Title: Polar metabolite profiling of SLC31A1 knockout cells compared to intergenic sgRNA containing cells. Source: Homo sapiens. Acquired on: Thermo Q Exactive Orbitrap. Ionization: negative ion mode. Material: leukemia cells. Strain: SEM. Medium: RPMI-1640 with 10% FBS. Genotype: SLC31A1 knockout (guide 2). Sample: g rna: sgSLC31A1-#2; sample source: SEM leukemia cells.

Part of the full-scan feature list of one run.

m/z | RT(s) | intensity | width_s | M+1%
784.155 | 449 | 1.6e5 | 10 | -
175.025 | 449 | 1.6e5 | 17 | -
143.035 | 449 | 1.4e5 | 16 | -
349.078 | 449 | 1.2e5 | 20 | -
487.003 | 449 | 1.1e5 | 12 | -
166.054 | 450 | 1.2e6 | 88 | -
154.947 | 450 | 3.0e5 | 17 | -
113.024 | 450 | 1.8e5 | 16 | -
550.919 | 450 | 1.4e5 | 16 | -
656.891 | 450 | 1.3e5 | 35 | -
163.061 | 450 | 1.1e5 | 27 | -
389.996 | 450 | 1.0e5 | 15 | -
111.020 | 450 | 8.9e4 | 13 | -
299.965 | 450 | 8.4e4 | 5 | -
197.978 | 451 | 6.8e5 | 23 | -
151.061 | 451 | 3.9e5 | 10 | -
108.004 | 451 | 3.6e5 | 14 | -
299.041 | 451 | 1.4e5 | 17 | -
116.928 | 451 | 1.0e5 | 64 | -
283.046 | 451 | 1.0e5 | 17 | -
295.885 | 451 | 8.3e4 | 22 | -
172.958 | 452 | 5.0e5 | 31 | -
395.167 | 452 | 1.4e5 | 12 | -
306.967 | 452 | 1.2e5 | 9 | -
232.925 | 452 | 1.1e5 | 36 | -
341.052 | 452 | 9.0e4 | 24 | -
332.071 | 452 | 8.5e4 | 12 | -
275.041 | 453 | 7.0e5 | 15 | -
197.996 | 453 | 5.2e5 | 115 | -
247.046 | 453 | 3.4e5 | 23 | -
159.030 | 453 | 1.7e5 | 13 | -
240.051 | 453 | 1.4e5 | 28 | -
184.979 | 453 | 8.9e4 | 10 | -
293.051 | 455 | 8.1e5 | 18 | 12
289.056 | 455 | 3.3e5 | 28 | -
194.906 | 455 | 2.1e5 | 13 | -
214.985 | 455 | 1.6e5 | 38 | -
164.028 | 455 | 1.2e5 | 17 | -
249.042 | 456 | 5.5e5 | 16 | -
291.072 | 456 | 4.4e5 | 19 | -
185.057 | 456 | 3.5e5 | 10 | -
153.019 | 456 | 3.0e5 | 16 | -
258.062 | 456 | 1.2e5 | 25 | -
657.036 | 456 | 1.1e5 | 8 | -
265.073 | 457 | 3.2e5 | 7 | -
72.993 | 457 | 3.0e5 | 19 | -
189.021 | 457 | 2.7e5 | 14 | -
105.015 | 457 | 2.2e5 | 8 | -
419.064 | 457 | 2.0e5 | 8 | -
186.087 | 457 | 1.9e5 | 13 | -
375.074 | 457 | 1.8e5 | 14 | -
189.091 | 457 | 1.6e5 | 14 | -
202.049 | 457 | 1.2e5 | 10 | -
407.064 | 457 | 9.7e4 | 12 | -
215.978 | 457 | 9.2e4 | 60 | -
180.067 | 458 | 1.3e6 | 12 | 10
277.037 | 458 | 6.9e5 | 13 | 12
226.036 | 458 | 5.2e5 | 15 | 11
104.990 | 458 | 2.6e5 | 6 | -
291.053 | 458 | 2.1e5 | 12 | -
276.041 | 458 | 2.0e5 | 10 | -
275.021 | 458 | 2.0e5 | 15 | -
212.076 | 458 | 1.6e5 | 12 | -
351.075 | 458 | 1.2e5 | 7 | -
248.046 | 458 | 1.1e5 | 19 | -
131.015 | 459 | 4.4e5 | 12 | -
101.005 | 459 | 2.0e5 | 12 | -
311.008 | 459 | 1.3e5 | 6 | -
311.025 | 459 | 1.0e5 | 8 | -
161.046 | 459 | 8.9e4 | 9 | -
254.001 | 460 | 2.3e5 | 7 | -
531.968 | 460 | 2.3e5 | 15 | -
278.999 | 460 | 1.6e5 | 12 | -
287.970 | 460 | 1.6e5 | 17 | -
129.056 | 460 | 1.2e5 | 25 | -
395.182 | 460 | 1.2e5 | 18 | -
210.990 | 460 | 1.1e5 | 9 | -
224.953 | 460 | 1.1e5 | 13 | -
102.056 | 460 | 1.0e5 | 23 | -
288.967 | 460 | 9.9e4 | 16 | -
363.997 | 460 | 9.5e4 | 18 | -
304.981 | 462 | 4.9e5 | 15 | -
214.036 | 462 | 4.6e5 | 17 | -
207.997 | 462 | 4.3e5 | 15 | -
234.992 | 462 | 3.5e5 | 9 | -
341.018 | 462 | 3.2e5 | 9 | -
274.037 | 462 | 2.7e5 | 14 | -
296.013 | 462 | 1.9e5 | 12 | -
408.956 | 462 | 1.4e5 | 10 | -
170.046 | 462 | 1.2e5 | 13 | -
209.993 | 462 | 1.1e5 | 9 | -
204.088 | 462 | 1.1e5 | 16 | -
374.986 | 462 | 9.9e4 | 10 | -
297.009 | 463 | 6.6e5 | 12 | -
203.037 | 463 | 1.4e5 | 16 | -
223.009 | 463 | 1.1e5 | 12 | -
188.025 | 463 | 8.6e4 | 8 | -
285.974 | 464 | 3.9e5 | 16 | -
146.975 | 464 | 3.7e5 | 12 | -
542.947 | 464 | 1.2e5 | 9 | -
277.073 | 464 | 9.2e4 | 8 | -
286.970 | 465 | 1.4e6 | 16 | -
187.073 | 465 | 3.8e5 | 12 | -
278.069 | 465 | 3.4e5 | 7 | -
219.050 | 465 | 3.2e5 | 16 | -
364.948 | 465 | 3.0e5 | 17 | -
345.083 | 465 | 2.7e5 | 16 | -
263.058 | 465 | 2.2e5 | 10 | -
164.035 | 465 | 1.3e5 | 13 | -
615.007 | 465 | 1.0e5 | 9 | -
365.073 | 465 | 9.3e4 | 31 | -
328.048 | 465 | 9.2e4 | 13 | -
301.085 | 465 | 8.5e4 | 6 | -
533.964 | 465 | 8.4e4 | 17 | -
149.046 | 466 | 3.5e5 | 12 | -
305.032 | 466 | 1.8e5 | 15 | -
303.036 | 466 | 1.6e5 | 34 | -
283.264 | 466 | 1.5e5 | 13 | -
303.072 | 466 | 1.5e5 | 24 | -
307.048 | 466 | 9.5e4 | 25 | -
169.062 | 466 | 8.9e4 | 12 | -
272.041 | 467 | 1.2e6 | 13 | 12
304.048 | 467 | 4.4e5 | 9 | -
555.999 | 467 | 2.4e5 | 27 | -
153.992 | 467 | 2.4e5 | 20 | -
394.930 | 467 | 2.0e5 | 14 | -
215.067 | 467 | 1.8e5 | 14 | -
303.052 | 467 | 1.3e5 | 9 | -
610.011 | 467 | 9.3e4 | 6 | -
227.020 | 469 | 8.7e5 | 10 | 12
233.030 | 469 | 6.7e5 | 13 | 11
108.003 | 469 | 3.4e5 | 14 | -
235.046 | 469 | 2.8e5 | 13 | -
622.995 | 469 | 1.6e5 | 7 | -
207.051 | 469 | 1.4e5 | 9 | -
363.951 | 469 | 1.1e5 | 15 | -
149.997 | 469 | 9.8e4 | 14 | -
100.040 | 469 | 9.2e4 | 36 | -
262.988 | 469 | 9.1e4 | 24 | -
792.940 | 470 | 1.1e6 | 22 | 34
627.948 | 470 | 3.5e5 | 12 | 26
165.019 | 470 | 3.3e5 | 107 | -
273.025 | 470 | 2.1e5 | 13 | -
87.885 | 470 | 2.0e5 | 23 | -
142.999 | 470 | 1.9e5 | 13 | -
186.041 | 470 | 1.7e5 | 32 | -
102.020 | 470 | 9.7e4 | 36 | -
211.025 | 470 | 8.4e4 | 17 | -
197.978 | 471 | 5.2e5 | 49 | -
245.971 | 471 | 2.8e5 | 29 | -
387.057 | 471 | 2.7e5 | 20 | -
341.052 | 471 | 1.1e5 | 14 | -
245.044 | 471 | 9.1e4 | 8 | -
142.015 | 472 | 4.2e5 | 22 | -
294.009 | 472 | 2.6e5 | 19 | -
197.912 | 472 | 2.4e5 | 52 | -
194.906 | 472 | 2.1e5 | 23 | -
197.999 | 472 | 2.0e5 | 23 | -
472.942 | 472 | 1.9e5 | 24 | -
258.921 | 472 | 1.6e5 | 26 | -
336.899 | 472 | 1.4e5 | 17 | -
393.067 | 472 | 1.3e5 | 24 | -
251.041 | 472 | 1.1e5 | 24 | -
187.025 | 473 | 1.3e6 | 15 | 10
229.035 | 473 | 5.7e5 | 20 | -
578.931 | 473 | 2.7e5 | 16 | 35
192.051 | 473 | 1.9e5 | 12 | -
198.954 | 473 | 1.7e5 | 28 | -
276.044 | 473 | 1.1e5 | 10 | -
139.004 | 473 | 1.1e5 | 8 | -
461.903 | 474 | 1.3e5 | 64 | -
367.974 | 474 | 1.2e5 | 41 | -
96.009 | 474 | 9.6e4 | 41 | -
210.041 | 475 | 3.8e5 | 15 | -
317.052 | 477 | 8.8e5 | 19 | 12
629.974 | 477 | 1.3e5 | 24 | -
167.994 | 477 | 1.1e5 | 13 | -
419.035 | 477 | 1.1e5 | 24 | -
133.014 | 478 | 8.5e5 | 42 | -
151.997 | 478 | 2.2e5 | 26 | -
249.062 | 478 | 1.5e5 | 41 | -
550.919 | 478 | 1.4e5 | 24 | -
172.025 | 478 | 1.3e5 | 21 | -
609.957 | 478 | 1.1e5 | 22 | -
372.972 | 478 | 1.1e5 | 21 | -
185.155 | 478 | 9.3e4 | 7 | -
244.046 | 478 | 8.5e4 | 17 | -
262.057 | 479 | 3.3e5 | 19 | -
301.057 | 479 | 1.4e5 | 23 | -
305.001 | 479 | 1.1e5 | 19 | -
108.004 | 480 | 3.6e5 | 17 | -
234.062 | 480 | 3.5e5 | 13 | -
616.089 | 480 | 2.5e5 | 17 | -
126.965 | 480 | 1.4e5 | 14 | -
381.079 | 480 | 1.3e5 | 13 | -
185.112 | 480 | 1.3e5 | 88 | -
171.002 | 480 | 1.2e5 | 12 | -
157.014 | 480 | 1.2e5 | 20 | -
614.006 | 480 | 1.2e5 | 34 | -
395.007 | 480 | 1.1e5 | 24 | -
191.056 | 480 | 9.3e4 | 12 | -
131.035 | 481 | 4.5e5 | 12 | -
230.980 | 481 | 1.7e5 | 28 | -
401.977 | 481 | 1.7e5 | 16 | -
84.009 | 481 | 1.6e5 | 7 | -
325.998 | 481 | 1.2e5 | 15 | -
217.035 | 482 | 5.6e5 | 19 | -
321.083 | 482 | 3.4e5 | 15 | -
153.990 | 482 | 1.8e5 | 20 | -
364.002 | 482 | 1.8e5 | 17 | -
179.056 | 482 | 1.5e5 | 21 | -
86.025 | 482 | 1.5e5 | 26 | -
411.012 | 482 | 1.5e5 | 17 | -
614.151 | 482 | 1.2e5 | 7 | -
306.967 | 482 | 1.2e5 | 23 | -
441.978 | 482 | 1.1e5 | 19 | -
370.991 | 482 | 1.1e5 | 17 | -
444.965 | 482 | 1.0e5 | 12 | -
102.056 | 482 | 9.0e4 | 28 | -
341.976 | 482 | 8.7e4 | 20 | -
389.073 | 484 | 1.3e6 | 14 | 18
403.061 | 484 | 9.3e5 | 20 | 16
204.051 | 484 | 4.6e5 | 22 | -
371.987 | 484 | 3.3e5 | 21 | -
229.959 | 484 | 2.9e5 | 17 | -
402.992 | 484 | 2.7e5 | 13 | -
127.999 | 484 | 2.0e5 | 35 | -
403.556 | 484 | 1.8e5 | 14 | -
415.052 | 484 | 1.5e5 | 10 | -
395.169 | 484 | 1.5e5 | 19 | -
164.056 | 484 | 1.4e5 | 14 | -
401.124 | 484 | 1.4e5 | 24 | -
197.958 | 484 | 1.1e5 | 24 | -
349.078 | 484 | 9.1e4 | 22 | -
171.066 | 484 | 8.8e4 | 20 | -
626.954 | 485 | 5.5e5 | 24 | -
154.015 | 485 | 5.4e5 | 29 | -
88.004 | 485 | 3.9e5 | 10 | -
277.943 | 485 | 3.0e5 | 29 | -
110.025 | 485 | 2.8e5 | 14 | -
223.046 | 485 | 2.3e5 | 15 | -
808.123 | 485 | 1.7e5 | 13 | -
232.046 | 485 | 1.3e5 | 13 | -
639.026 | 485 | 1.2e5 | 10 | -
271.046 | 485 | 9.7e4 | 28 | -
161.046 | 485 | 9.5e4 | 19 | -
263.999 | 485 | 8.4e4 | 26 | -
243.051 | 486 | 6.5e5 | 10 | 14
359.062 | 486 | 4.3e5 | 15 | 23
319.067 | 486 | 4.1e5 | 15 | -
460.960 | 486 | 3.2e5 | 26 | 18
313.057 | 486 | 2.5e5 | 12 | -
335.079 | 486 | 2.0e5 | 8 | -
154.003 | 486 | 1.7e5 | 30 | -
307.083 | 486 | 1.2e5 | 6 | -
316.981 | 487 | 5.1e5 | 9 | -
308.080 | 487 | 2.6e5 | 8 | 31
154.996 | 487 | 2.3e5 | 21 | -
125.024 | 487 | 2.0e5 | 13 | -
139.994 | 487 | 1.9e5 | 68 | -
216.051 | 487 | 1.8e5 | 30 | -
295.067 | 487 | 1.8e5 | 10 | -
363.074 | 487 | 1.6e5 | 7 | -
272.054 | 487 | 1.5e5 | 16 | -
315.985 | 487 | 1.3e5 | 8 | -
323.079 | 487 | 1.2e5 | 12 | -
159.030 | 487 | 9.9e4 | 19 | -
153.947 | 487 | 9.6e4 | 5 | -
334.992 | 487 | 9.0e4 | 9 | -
95.980 | 488 | 5.3e5 | 88 | -
249.042 | 488 | 5.2e5 | 9 | -
273.062 | 488 | 4.4e5 | 15 | 17
239.004 | 488 | 4.2e5 | 12 | -
111.020 | 488 | 2.6e5 | 10 | -
407.083 | 488 | 1.9e5 | 17 | -
518.941 | 488 | 1.8e5 | 8 | -
238.007 | 488 | 1.3e5 | 9 | -
348.055 | 488 | 1.1e5 | 7 | -
379.088 | 488 | 9.5e4 | 13 | -
201.041 | 489 | 1.4e6 | 13 | 10
328.013 | 489 | 8.1e5 | 10 | 13
344.976 | 489 | 5.8e5 | 10 | 18
287.052 | 489 | 5.3e5 | 10 | -
336.075 | 489 | 4.7e5 | 7 | -
376.050 | 489 | 3.4e5 | 8 | -
351.074 | 489 | 1.8e5 | 9 | -
248.046 | 489 | 1.5e5 | 8 | -
361.057 | 489 | 1.2e5 | 12 | -
437.094 | 489 | 1.1e5 | 9 | -
143.035 | 489 | 1.0e5 | 12 | -
277.037 | 491 | 9.1e5 | 13 | 11
305.024 | 491 | 5.0e5 | 9 | 25
422.953 | 491 | 1.8e5 | 8 | -
345.075 | 491 | 1.3e5 | 7 | -
361.990 | 491 | 1.3e5 | 6 | -
395.063 | 491 | 1.2e5 | 8 | -
319.029 | 491 | 1.0e5 | 5 | -
126.020 | 491 | 9.0e4 | 26 | -
351.038 | 491 | 8.8e4 | 7 | -
341.052 | 491 | 8.5e4 | 12 | -
349.014 | 492 | 6.8e5 | 12 | 19
362.054 | 492 | 4.1e5 | 16 | -
305.032 | 492 | 4.0e5 | 10 | -
362.986 | 492 | 4.0e5 | 9 | -
440.964 | 492 | 2.7e5 | 8 | -
276.041 | 492 | 2.6e5 | 14 | -
558.998 | 492 | 1.8e5 | 12 | -
343.980 | 492 | 1.6e5 | 9 | -
373.070 | 493 | 5.4e5 | 7 | -
365.084 | 493 | 4.4e5 | 9 | -
96.977 | 493 | 3.6e5 | 88 | -
163.017 | 493 | 2.6e5 | 8 | -
323.043 | 493 | 2.4e5 | 7 | -
153.031 | 493 | 2.3e5 | 31 | -
363.037 | 493 | 2.2e5 | 9 | -
372.073 | 493 | 1.6e5 | 5 | -
183.030 | 493 | 1.3e5 | 16 | -
331.047 | 493 | 1.1e5 | 8 | -
165.029 | 494 | 9.6e5 | 6 | -
332.043 | 494 | 6.5e5 | 10 | -
266.998 | 494 | 4.8e5 | 12 | -
248.973 | 494 | 3.1e5 | 127 | -
290.056 | 494 | 2.9e5 | 12 | -
275.021 | 494 | 1.3e5 | 7 | -
346.992 | 494 | 1.2e5 | 8 | -
233.155 | 494 | 1.2e5 | 9 | -
291.053 | 495 | 1.2e6 | 13 | -
375.085 | 495 | 2.2e5 | 6 | -
167.021 | 495 | 2.2e5 | 8 | -
266.002 | 495 | 1.6e5 | 12 | -
367.070 | 495 | 1.3e5 | 5 | -
83.762 | 495 | 1.0e5 | 6 | -
164.982 | 496 | 3.2e5 | 6 | -
353.053 | 496 | 2.8e5 | 15 | -
103.000 | 496 | 2.3e5 | 7 | -
535.052 | 496 | 2.3e5 | 15 | -
195.051 | 496 | 2.2e5 | 7 | -
127.020 | 496 | 1.5e5 | 6 | -
91.022 | 498 | 2.2e5 | 89 | -
231.032 | 498 | 1.9e5 | 10 | -
101.004 | 498 | 1.7e5 | 3 | -
446.990 | 499 | 8.7e5 | 10 | 17
449.006 | 499 | 7.1e5 | 9 | -
71.014 | 499 | 4.9e5 | 7 | -
292.072 | 499 | 3.9e5 | 13 | -
163.082 | 499 | 3.6e5 | 8 | -
163.035 | 499 | 3.5e5 | 12 | -
118.999 | 499 | 1.3e5 | 38 | -
293.068 | 500 | 1.4e6 | 9 | 13
164.984 | 500 | 9.6e5 | 8 | -
165.099 | 500 | 4.7e5 | 6 | -
211.001 | 500 | 4.7e5 | 12 | -
517.050 | 500 | 3.9e5 | 7 | -
593.960 | 500 | 3.8e5 | 22 | -
537.068 | 500 | 2.7e5 | 15 | -
365.013 | 500 | 1.9e5 | 10 | -
374.113 | 500 | 1.9e5 | 16 | -
85.009 | 500 | 1.7e5 | 12 | -
84.266 | 500 | 1.7e5 | 7 | -
351.055 | 501 | 1.4e6 | 14 | 20
373.045 | 501 | 8.2e5 | 10 | -
212.056 | 501 | 6.9e5 | 24 | -
262.062 | 501 | 6.9e5 | 16 | -
355.034 | 501 | 4.4e5 | 6 | -
101.004 | 501 | 4.3e5 | 7 | -
515.034 | 501 | 3.4e5 | 6 | -
191.037 | 501 | 2.7e5 | 7 | -
123.902 | 501 | 2.4e5 | 3 | -
220.147 | 501 | 1.2e5 | 63 | -
331.088 | 502 | 9.6e5 | 9 | -
487.039 | 502 | 7.2e5 | 8 | -
134.987 | 502 | 7.2e5 | 12 | -
489.055 | 502 | 7.0e5 | 6 | -
353.018 | 502 | 5.8e5 | 8 | -
394.009 | 502 | 4.2e5 | 20 | -
203.037 | 502 | 3.2e5 | 16 | -
451.022 | 502 | 2.5e5 | 9 | -
76.764 | 502 | 1.3e5 | 13 | -
323.008 | 503 | 8.6e5 | 8 | -
459.044 | 503 | 7.4e5 | 6 | -
299.062 | 503 | 7.3e5 | 17 | -
325.023 | 503 | 6.5e5 | 8 | -
421.011 | 503 | 5.5e5 | 10 | -
181.072 | 503 | 4.4e5 | 13 | -
99.009 | 503 | 4.1e5 | 10 | -
162.968 | 503 | 2.9e5 | 25 | -
279.177 | 503 | 2.2e5 | 10 | -
396.024 | 503 | 1.9e5 | 14 | -
285.025 | 503 | 1.6e5 | 14 | -
418.996 | 504 | 7.0e5 | 13 | -
391.001 | 504 | 7.0e5 | 8 | -
295.013 | 504 | 6.1e5 | 7 | -
157.123 | 504 | 4.4e5 | 34 | -
247.027 | 504 | 2.7e5 | 18 | -
367.029 | 504 | 2.4e5 | 7 | -
340.067 | 504 | 1.8e5 | 17 | -
157.012 | 504 | 1.6e5 | 10 | -
89.024 | 506 | 1.4e6 | 91 | -
117.019 | 506 | 1.3e6 | 15 | -
71.014 | 506 | 6.5e5 | 14 | -
